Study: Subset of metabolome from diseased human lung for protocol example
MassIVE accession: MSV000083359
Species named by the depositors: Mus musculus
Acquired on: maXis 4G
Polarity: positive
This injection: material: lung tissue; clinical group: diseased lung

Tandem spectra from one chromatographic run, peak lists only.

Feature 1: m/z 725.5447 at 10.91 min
peak_mz	RelativeIntensity [%]
117.0726	12
119.0835	8
121.0919	7
129.0550	8
135.1127	14
146.9835	32
175.1423	10
184.0695	21
264.2675	7
266.2821	12
267.2769	8
280.2715	13
361.2736	36
362.2619	9
362.2739	15
364.2597	27
365.2661	11
484.2827	15
502.5114	11
542.4912	39
543.4371	7
543.5013	19
583.5001	15
584.4931	9
666.4796	22
722.5323	8
723.4611	7
725.5446	100

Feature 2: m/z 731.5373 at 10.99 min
peak_mz	RelativeIntensity [%]
184.0724	100
185.0785	5
496.3314	2
728.5324	3
731.5476	4

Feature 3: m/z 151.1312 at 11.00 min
peak_mz	RelativeIntensity [%]
120.0776	24
121.0773	15
132.0901	11
134.0950	35
135.1034	100
136.1129	17
151.1297	34

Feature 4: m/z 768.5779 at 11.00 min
peak_mz	RelativeIntensity [%]
104.1044	3
125.0005	3
146.9811	12
184.0724	100
185.0779	7
542.4774	4
623.5010	3
624.4526	3
625.5278	3
703.5841	3
725.4836	4
725.5305	3
725.5690	6
726.4878	3
734.5678	4
756.4794	3
756.5501	5
757.5693	3
764.5460	3
765.4614	3
766.4971	9
766.5455	8

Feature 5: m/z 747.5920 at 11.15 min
peak_mz	RelativeIntensity [%]
98.9861	4
120.9684	5
129.0567	5
143.0860	4
146.9837	6
161.1320	6
164.0003	6
184.0724	100
185.0752	10
361.2545	6
362.2544	5
364.0345	5
387.2768	4
390.2705	10
417.2388	3
478.2899	4
603.4828	3
610.5487	5
725.5498	8
734.5513	4
744.4922	6
744.5869	16
745.5037	5
745.5901	9

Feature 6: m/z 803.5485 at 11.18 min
peak_mz	RelativeIntensity [%]
124.9892	8
146.9834	22
184.0728	100
185.0799	14
313.2766	8
619.4215	8
620.4724	9
800.5558	6
801.5016	10
803.5401	13

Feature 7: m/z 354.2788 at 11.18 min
peak_mz	RelativeIntensity [%]
98.9819	5
124.9975	9
184.0723	100
185.0773	17
256.2555	13
256.2634	10
264.2668	49
265.2631	17
267.1489	8
285.1629	8
343.2877	9
343.7690	5
354.2739	19

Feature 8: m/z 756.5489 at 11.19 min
peak_mz	RelativeIntensity [%]
124.9997	4
138.1344	2
146.9809	30
184.0721	100
185.0683	5
186.0759	3
478.3039	2
549.4930	2
551.5020	6
573.4621	3
725.5402	4
754.5329	11
756.5465	47

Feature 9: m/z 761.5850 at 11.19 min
peak_mz	RelativeIntensity [%]
124.9997	3
146.9844	2
184.0730	100
185.0786	7
574.4922	2
757.5526	5
758.5638	8
759.5278	5
759.5664	7
761.5867	16

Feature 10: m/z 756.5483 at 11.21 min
peak_mz	RelativeIntensity [%]
125.0002	7
146.9801	19
184.0727	100
185.0759	9
239.2311	3
550.4817	2
551.4807	5
551.5036	6
552.4613	3
552.5067	2
571.4759	2
572.4572	2
573.4729	4
697.4659	3
753.5270	2
754.5298	8
756.5508	41

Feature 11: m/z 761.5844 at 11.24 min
peak_mz	RelativeIntensity [%]
125.0014	4
184.0724	100
185.0753	7
757.5544	3
758.5631	8
759.5599	5
761.5789	11

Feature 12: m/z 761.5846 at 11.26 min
peak_mz	RelativeIntensity [%]
124.9990	4
184.0736	100
185.0727	8
186.0734	2
757.5443	4
758.5681	5
759.5703	6
761.5793	14

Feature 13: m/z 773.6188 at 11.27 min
peak_mz	RelativeIntensity [%]
146.9708	4
184.0729	100
185.0794	13
186.0674	11
478.3369	6
506.3480	5
603.5247	6
724.4445	5
725.5615	6
756.5654	8
757.5173	4
769.5951	13
770.5565	7
770.6049	9
771.5247	5
771.5977	13
773.6096	16

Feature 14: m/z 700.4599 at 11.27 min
peak_mz	RelativeIntensity [%]
124.9990	5
184.0727	100
185.0710	2
700.4648	3

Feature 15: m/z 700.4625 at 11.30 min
peak_mz	RelativeIntensity [%]
125.0007	5
184.0734	100
185.0719	3
373.2096	3
700.4661	3

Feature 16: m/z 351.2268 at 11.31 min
peak_mz	RelativeIntensity [%]
98.9865	10
124.9947	10
166.0596	7
177.1698	5
184.0710	81
185.0720	11
186.0720	11
256.2575	8
264.2665	64
265.2766	21
349.1621	7
351.2259	100

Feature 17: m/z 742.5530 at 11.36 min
peak_mz	RelativeIntensity [%]
104.1115	5
124.9925	9
146.9818	9
184.0728	100
185.0736	10
542.4415	4
542.5031	13
543.4463	8
551.5049	5
601.4894	10
601.5280	10
602.4970	7
666.4149	6
666.4764	6
703.5452	5
725.5345	15
726.5465	7
728.4871	4
738.4870	5
739.5211	6
740.5273	5

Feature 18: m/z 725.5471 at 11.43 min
peak_mz	RelativeIntensity [%]
146.9787	22
157.0900	5
184.0713	22
203.1742	6
266.2833	9
279.2682	6
337.2762	6
361.2729	23
362.2797	13
363.2702	5
364.2565	22
365.2419	6
367.1828	5
484.2791	6
502.4977	7
542.4953	31
543.4628	17
543.4956	17
544.4939	7
583.5076	10
584.4766	9
666.4603	12
667.4529	6
721.4976	5
722.4387	8
722.5015	6
723.4930	7
725.5519	100

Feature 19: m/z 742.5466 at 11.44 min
peak_mz	RelativeIntensity [%]
125.0012	3
135.1146	2
146.9818	4
157.0995	2
184.0720	100
185.0745	4
265.2459	2
349.2144	2
350.2160	2
361.2610	3
438.2546	2
601.4512	4
601.5172	11
602.5281	5
603.4740	2
603.5268	4
605.5649	2
675.4200	2
725.5153	2
738.5355	2
739.4987	2
740.5034	2
740.5633	3

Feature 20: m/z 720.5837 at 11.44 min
peak_mz	RelativeIntensity [%]
124.9892	7
184.0712	100
185.0773	6
266.2778	6
359.2554	5
361.2704	22
362.2684	10
364.2623	19
412.7776	7
414.2538	4
414.7343	4
417.2693	4
418.7867	5
421.7808	7
484.2905	4
542.4967	7
570.3599	5
575.4914	5
576.4970	7
577.5007	10
578.5038	5
583.4935	16
666.4786	9
718.5520	15
720.5782	39

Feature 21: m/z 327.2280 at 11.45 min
peak_mz	RelativeIntensity [%]
286.3168	4
327.2293	100

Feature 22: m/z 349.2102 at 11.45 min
peak_mz	RelativeIntensity [%]
184.0716	26
264.2653	14
347.1935	5
347.2373	4
349.2097	100

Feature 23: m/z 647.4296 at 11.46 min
peak_mz	RelativeIntensity [%]
184.0812	4
328.2107	6
343.1952	100
344.1950	26
345.1915	5
361.2041	18
362.2116	8
363.2236	5
645.6943	3

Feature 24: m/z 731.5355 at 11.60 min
peak_mz	RelativeIntensity [%]
184.0733	100
185.0771	4

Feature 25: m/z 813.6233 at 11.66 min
peak_mz	RelativeIntensity [%]
125.0004	7
146.9835	2
184.0726	100
185.0744	7
551.5178	2
573.5099	2
629.5394	3
757.4845	2
809.5430	4
809.5912	4
810.5948	21
811.6075	18

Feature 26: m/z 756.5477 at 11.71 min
peak_mz	RelativeIntensity [%]
124.9998	5
146.9809	21
184.0731	100
185.0783	3
551.5074	5
552.4885	3
573.4745	5
725.5515	3
754.5275	6
756.5464	33

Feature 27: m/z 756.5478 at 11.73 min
peak_mz	RelativeIntensity [%]
124.9999	5
146.9808	21
184.0727	100
185.0753	4
186.0733	3
239.2341	2
551.5044	6
552.5008	3
573.4731	3
574.4499	2
697.4882	2
725.5313	3
754.5319	7
756.5481	44

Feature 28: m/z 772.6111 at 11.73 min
peak_mz	RelativeIntensity [%]
146.9795	7
184.0717	100
185.0719	11
186.0786	3
279.2763	5
725.5105	3
725.5624	6
734.5517	3
756.4932	7
756.5474	9
757.5660	6
760.5655	5
768.5536	6
769.5061	3
769.6077	3
770.5740	8
772.6077	23

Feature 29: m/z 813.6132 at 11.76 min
peak_mz	RelativeIntensity [%]
121.1035	3
124.9965	6
146.9825	3
184.0726	100
185.0745	6
186.0739	4
262.0490	3
265.2605	2
605.5530	2
627.5229	3
628.5433	2
629.5237	3
808.5588	4
809.5980	4
810.5957	25
811.5969	14

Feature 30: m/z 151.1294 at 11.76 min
peak_mz	RelativeIntensity [%]
107.0773	6
120.0817	16
134.0934	51
135.1024	100
136.1060	16
151.1293	35

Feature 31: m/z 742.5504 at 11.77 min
peak_mz	RelativeIntensity [%]
146.9790	6
164.0001	6
184.0724	100
185.0795	7
543.4919	5
573.4734	4
598.4927	6
599.4921	9
601.5109	6
603.5344	13
604.5418	5
605.5002	5
605.5648	5
666.4668	7
725.4984	7
725.5536	11
726.4880	9
726.5569	11
734.5693	5
740.5383	5
742.5453	10

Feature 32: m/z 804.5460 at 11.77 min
peak_mz	RelativeIntensity [%]
125.0030	5
146.9837	20
184.0723	100
185.0742	5
599.4453	5
603.5264	9
625.4586	6
625.5235	5
749.5027	5
782.5762	8
783.5931	7
786.5623	5
801.5832	8
801.6569	6
802.4488	6
802.5434	15
803.0046	13
803.0456	8
804.5524	11

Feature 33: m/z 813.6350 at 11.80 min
peak_mz	RelativeIntensity [%]
124.9994	5
146.9804	3
150.1254	2
151.1260	2
184.0739	100
185.0712	6
341.3073	2
627.5258	3
809.5097	2
809.5836	3
810.5989	20
811.5404	5
811.6047	18

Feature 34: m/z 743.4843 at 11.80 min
peak_mz	RelativeIntensity [%]
125.0036	4
146.9707	2
184.0735	100
185.0760	6
542.5005	4
601.4906	8
601.5281	3
602.4615	4
603.5362	8
604.5341	3
605.5685	6
666.4541	2
666.4976	5
667.4830	3
683.5246	3
725.5012	5
725.5527	6
726.4662	3
726.5828	4
734.5181	4
734.5747	3
739.4672	3
743.4873	5

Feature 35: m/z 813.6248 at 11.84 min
peak_mz	RelativeIntensity [%]
124.9979	7
146.9801	7
184.0727	100
185.0765	14
186.0810	6
604.5264	3
626.5079	3
627.5104	5
750.5043	3
809.5341	5
809.5490	5
809.5675	4
810.5950	28
811.6091	18
813.6308	11

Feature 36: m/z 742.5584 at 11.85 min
peak_mz	RelativeIntensity [%]
125.0004	5
146.9777	8
184.0721	100
185.0747	10
263.2481	5
542.4848	5
601.5186	16
603.4319	4
603.4979	7
603.5332	13
604.5387	9
725.4627	4
725.5445	8
726.5035	6
726.5698	7
734.5412	5
740.4985	5
742.5565	11

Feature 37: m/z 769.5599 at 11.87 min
peak_mz	RelativeIntensity [%]
146.9809	10
147.9886	8
184.0720	100
185.0779	7
500.3148	5
551.5008	6
563.5078	9
573.4830	6
597.4692	5
599.4766	5
627.5340	5
628.5623	7
631.4623	7
697.3864	5
708.4937	5
725.4699	5
725.5494	8
754.4987	9
754.5342	9
756.4866	15
756.5508	13
757.5421	9
765.5217	7
766.0059	6
766.5197	9
767.0118	7
767.5052	6
767.5322	7

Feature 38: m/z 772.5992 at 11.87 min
peak_mz	RelativeIntensity [%]
146.9794	12
184.0733	100
185.0754	15
573.4703	6
577.5021	10
627.4697	4
711.5014	4
723.5286	5
734.5472	4
754.5332	5
756.5339	16
757.4800	7
757.5317	7
758.5465	5
768.5206	5
768.5715	4
769.5545	9
769.6015	6
770.5861	14

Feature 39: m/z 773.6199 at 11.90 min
peak_mz	RelativeIntensity [%]
120.9679	5
146.9786	8
164.0027	4
184.0732	100
185.0759	13
195.0098	5
573.4565	4
573.4883	8
578.4683	5
599.4919	4
601.5200	5
631.5033	4
729.4933	4
734.5582	5
756.5547	8
757.4780	5
757.5610	5
761.5700	4
769.5395	7
770.5078	8
770.5777	13
771.5311	11
773.6149	10

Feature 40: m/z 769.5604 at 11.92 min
peak_mz	RelativeIntensity [%]
146.9823	14
162.9572	6
184.0719	100
185.0679	12
330.2586	5
551.4766	4
552.4994	6
564.5206	5
571.4636	5
573.4897	6
574.4752	6
577.5308	5
600.4789	4
631.5172	4
697.4792	7
698.4803	5
707.4356	4
723.4261	7
725.4734	4
725.5445	6
729.4996	6
754.4606	5
756.5135	13
756.5336	10
757.5444	8
766.5121	9
767.4642	5
767.5264	11

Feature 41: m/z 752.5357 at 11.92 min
peak_mz	RelativeIntensity [%]
146.9815	59
184.0731	100
361.2672	36
362.2771	20
364.2658	13
365.2465	15
387.2698	34
387.2947	25
390.2637	14
392.2816	14
441.2437	14
510.2626	12
543.5136	12
549.4705	14
551.4992	35
573.4235	18
573.4826	27
578.4796	16
609.5010	16
610.4908	14
610.5324	21
611.5433	17
697.4712	22
748.6062	14
749.5407	14
749.6422	13
750.5296	57
752.5430	35

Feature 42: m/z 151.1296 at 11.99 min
peak_mz	RelativeIntensity [%]
108.0774	6
120.0808	34
121.0795	12
134.0939	53
135.1022	100
136.1080	30
151.1268	42

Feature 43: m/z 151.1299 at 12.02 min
peak_mz	RelativeIntensity [%]
120.0777	24
121.0831	6
134.0956	39
135.1029	100
136.1069	16
151.1301	43

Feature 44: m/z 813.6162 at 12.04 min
peak_mz	RelativeIntensity [%]
125.0006	6
146.9775	5
184.0726	100
185.0776	12
186.0758	2
262.0580	3
463.1897	2
604.5594	2
627.5291	4
628.5444	4
633.5183	3
750.5026	2
757.5099	2
809.5815	8
810.5986	25
811.6041	25
813.6255	10

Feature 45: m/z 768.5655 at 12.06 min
peak_mz	RelativeIntensity [%]
98.9862	5
120.9729	7
146.9792	11
164.0065	6
175.1493	4
184.0731	100
185.0650	9
185.0861	7
194.9988	7
341.3028	7
387.2818	6
551.5015	4
563.5425	8
625.5379	6
627.5367	15
628.5007	6
628.5388	10
629.5311	7
711.5222	4
723.4896	5
754.5305	7
756.4812	5
756.5514	7
757.5609	7
765.5243	5
766.5094	12
768.5725	32

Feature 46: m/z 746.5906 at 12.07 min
peak_mz	RelativeIntensity [%]
107.0804	3
109.1048	6
125.0004	5
146.9901	5
164.0032	4
184.0724	100
185.0701	7
186.0771	5
361.2717	7
364.2446	4
364.2677	10
387.2592	7
387.2855	4
601.5150	4
603.4742	5
603.5344	12
604.4914	9
604.5359	10
605.4838	3
605.5454	9
606.5172	5
606.5562	8
609.5060	3
742.5292	6
743.5364	6
743.5735	9
744.5517	13
746.5928	34

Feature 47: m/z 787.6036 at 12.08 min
peak_mz	RelativeIntensity [%]
124.9992	4
146.9821	2
184.0732	100
185.0765	7
783.5117	3
783.5695	4
784.5762	3
787.6013	18

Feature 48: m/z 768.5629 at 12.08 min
peak_mz	RelativeIntensity [%]
97.1007	3
146.9742	7
166.0570	5
184.0726	100
185.0805	12
186.0732	4
341.3071	11
585.4813	5
627.5420	16
628.4924	4
628.5266	10
629.4786	4
707.4294	4
711.4877	3
756.4832	5
756.5424	8
757.5475	6
758.5315	4
764.5331	5
766.5404	13
768.5609	38

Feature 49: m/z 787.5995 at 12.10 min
peak_mz	RelativeIntensity [%]
98.9828	2
124.9973	4
146.9782	4
183.9980	2
184.0740	100
185.0739	6
783.5704	9
784.5114	3
784.5722	4
785.5793	2
787.6051	17

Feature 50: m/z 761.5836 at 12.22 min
peak_mz	RelativeIntensity [%]
125.0026	4
146.9789	4
184.0733	100
185.0741	5
757.5543	5
758.5734	11
759.5762	10
761.5848	13

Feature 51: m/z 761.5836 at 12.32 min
peak_mz	RelativeIntensity [%]
124.9998	3
146.9807	3
184.0723	100
185.0755	5
757.5630	5
758.5656	17
759.5702	12
761.5833	16
